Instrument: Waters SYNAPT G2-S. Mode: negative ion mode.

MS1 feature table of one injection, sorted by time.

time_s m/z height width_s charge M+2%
108 394.136 4.7e3 5 - -
108 304.013 3.5e3 3 - -
108 172.061 3.3e3 5 - -
108 266.070 2.9e3 4 - -
108 310.096 2.8e3 7 - -
108 403.124 2.7e3 7 - -
108 253.119 2.6e3 3 - -
108 175.061 2.6e3 5 - -
108 301.140 2.4e3 6 - -
108 350.055 2.3e3 7 - -
108 309.120 1.9e3 9 - -
108 244.028 1.5e3 8 - -
108 311.124 1.3e3 6 - -
108 314.136 1.3e3 7 - -
108 271.045 1.3e3 10 - -
108 196.061 1.3e3 6 - -
108 127.040 1.2e3 7 - -
108 351.125 9.1e2 4 - -
108 147.012 8.7e2 4 - -
108 344.100 6.1e2 12 - -
108 200.987 5.5e2 9 - -
109 241.000 5.2e3 4 - -
109 258.043 5.2e3 4 - -
109 395.065 5.0e3 3 - -
109 379.069 4.3e3 6 - -
109 246.044 3.0e3 5 - -
109 509.061 2.9e3 5 - -
109 124.040 2.8e3 8 - -
109 333.028 2.5e3 5 - -
109 325.097 2.5e3 6 - -
109 227.056 2.5e3 7 - -
109 159.031 1.8e3 9 - -
109 236.059 1.5e3 4 - -
109 371.061 1.4e3 10 - -
109 267.054 1.3e3 4 - -
109 230.103 1.2e3 8 - -
109 448.091 9.5e2 6 - -
110 131.035 4.7e3 5 - -
110 165.032 4.6e3 4 - -
110 313.056 4.2e3 7 - -
110 389.073 3.7e3 5 - -
110 359.097 3.3e3 7 - -
110 215.997 3.0e3 7 - -
110 373.077 2.9e3 6 - -
110 352.105 2.8e3 5 - -
110 277.120 2.7e3 5 - -
110 275.113 2.6e3 8 - -
110 479.084 2.6e3 4 - -
110 371.098 2.3e3 5 - -
110 226.072 2.1e3 4 - -
110 322.096 1.9e3 5 - -
110 244.083 1.9e3 7 - -
110 241.035 1.2e3 8 - -
110 461.130 1.1e3 7 - -
110 437.075 1.1e3 8 - -
110 374.019 1.1e3 7 - -
110 419.028 9.0e2 7 - -
110 291.108 8.9e2 14 - -
110 231.124 5.9e2 9 - -
112 194.046 5.0e3 8 - -
112 128.035 4.7e3 4 - -
112 505.120 4.4e3 8 - -
112 291.018 4.2e3 5 - -
112 264.091 2.7e3 10 - -
112 335.043 2.1e3 7 - -
112 282.989 2.0e3 7 - -
112 240.051 1.9e3 7 - -
112 495.151 1.8e3 5 - -
112 233.103 1.4e3 5 - -
112 231.087 1.4e3 5 - -
112 209.048 1.3e3 6 - -
112 329.135 1.3e3 7 - -
112 337.054 1.1e3 5 - -
112 272.023 9.4e2 10 - -
112 363.129 8.0e2 24 - -
113 332.044 4.2e3 6 - -
113 278.070 2.5e3 14 - -
113 292.085 1.7e3 11 - -
113 283.987 1.3e3 5 - -
114 484.982 5.2e3 3 - -
114 310.953 3.8e3 3 - -
114 149.024 1.4e3 7 - -
114 450.107 1.4e3 3 - -
114 321.065 1.1e3 7 - -
115 407.065 5.0e3 4 - -
115 270.008 4.1e3 7 - -
115 227.103 3.7e3 5 - -
115 347.041 1.1e3 7 - -
115 210.077 6.9e2 11 - -
115 245.114 6.4e2 11 - -
116 275.023 4.8e3 6 - -
116 284.125 4.3e3 7 - -
116 415.088 4.0e3 4 - -
116 137.024 3.9e3 4 - -
116 302.136 3.2e3 6 - -
116 267.098 2.6e3 6 - -
116 280.086 2.2e3 4 - -
116 287.023 2.1e3 3 - -
116 202.108 2.0e3 4 - -
116 639.119 2.0e3 7 - -
116 222.077 1.8e3 6 - -
116 421.044 1.2e3 7 - -
116 294.101 1.1e3 7 - -
116 334.098 7.3e2 7 - -
117 152.035 4.2e3 6 - -
117 162.056 3.2e3 4 - -
117 206.047 2.3e3 10 - -
117 293.077 1.9e3 4 - -
117 281.082 1.0e3 5 - -
117 493.104 5.8e2 5 - -
117 564.153 5.3e2 7 - -
118 400.962 4.8e3 4 - -
118 382.057 4.1e3 7 1 -
118 249.007 3.7e3 3 - -
118 264.091 3.4e3 4 - -
118 135.045 3.3e3 5 - -
118 268.943 2.6e3 5 - -
118 471.161 2.3e3 3 - -
118 309.010 2.0e3 5 - -
118 189.327 1.6e3 4 - -
118 416.935 1.4e3 4 - -
118 266.082 1.1e3 8 - -
118 303.144 9.7e2 15 - -
118 189.431 5.9e2 4 - -
118 423.024 5.8e2 5 - -
118 298.003 5.1e2 4 - -
118 189.282 4.9e2 4 - -
119 193.035 3.0e3 6 - -
119 333.118 1.5e3 7 - -
119 389.145 1.3e3 4 - -
119 189.194 1.0e3 4 - -
119 276.097 5.5e2 7 - -
120 335.134 4.7e3 5 1 -
120 403.197 3.6e3 4 - -
120 175.097 3.5e3 6 - -
120 361.113 2.9e3 6 - -
120 189.077 2.4e3 7 - -
120 244.976 2.0e3 5 - -
120 419.191 1.9e3 7 1 -
120 165.020 1.1e3 8 - -
120 302.070 5.7e2 10 - -
120 241.071 5.3e2 5 - -
120 164.035 4.3e2 7 - -
121 215.997 4.3e3 4 - -
121 305.033 4.0e3 8 - -
121 447.093 3.6e3 6 - -
121 343.103 2.7e3 8 - -
121 261.088 2.7e3 5 - -
121 336.118 2.1e3 4 - -
121 357.082 2.1e3 8 - -
121 300.018 2.0e3 6 - -
121 121.029 1.7e3 4 - -
121 276.091 1.1e3 8 - -
121 379.160 8.1e2 9 - -
121 348.113 8.0e2 9 - -
121 385.078 6.3e2 9 - -
121 611.160 5.4e2 19 - -
123 230.012 5.2e3 4 - -
123 191.019 5.1e3 5 - -
123 417.176 3.6e3 10 1 -
123 379.034 3.4e3 5 - -
123 252.087 2.7e3 5 - -
123 234.973 1.9e3 4 - -
123 287.023 1.9e3 5 - -
123 607.130 1.8e3 7 - -
123 431.155 1.7e3 4 - -
123 450.141 1.5e3 6 - -
123 219.124 1.5e3 5 - -
123 209.030 1.2e3 11 - -
123 231.087 1.0e3 4 - -
123 136.040 9.9e2 6 - -
123 195.029 8.7e2 8 - -
123 213.077 7.4e2 11 - -
123 301.129 6.9e2 11 - -
123 143.071 6.1e2 7 - -
123 398.109 6.0e2 8 - -
124 167.071 5.0e3 6 - -
124 445.078 4.6e3 7 - -
124 415.161 4.4e3 6 - -
124 148.042 4.4e3 7 - -
124 307.085 2.8e3 4 - -
124 228.087 2.5e3 8 - -
124 128.035 2.0e3 8 - -
124 103.003 2.0e3 3 - -
124 142.050 1.5e3 4 - -
124 207.066 1.4e3 3 - -
124 289.039 1.3e3 8 - -
124 157.014 1.2e3 4 - -
124 129.019 8.9e2 12 - -
124 321.118 7.3e2 7 - -
124 161.024 7.2e2 15 - -
124 715.234 6.9e2 10 - -
124 201.113 6.2e2 4 - -
125 229.017 4.8e3 6 - -
125 232.976 4.8e3 9 - -
125 356.097 4.4e3 3 - -
125 387.129 3.1e3 7 - -
125 623.125 3.1e3 4 1 -
125 216.087 3.1e3 6 - -
125 256.976 3.0e3 4 - -
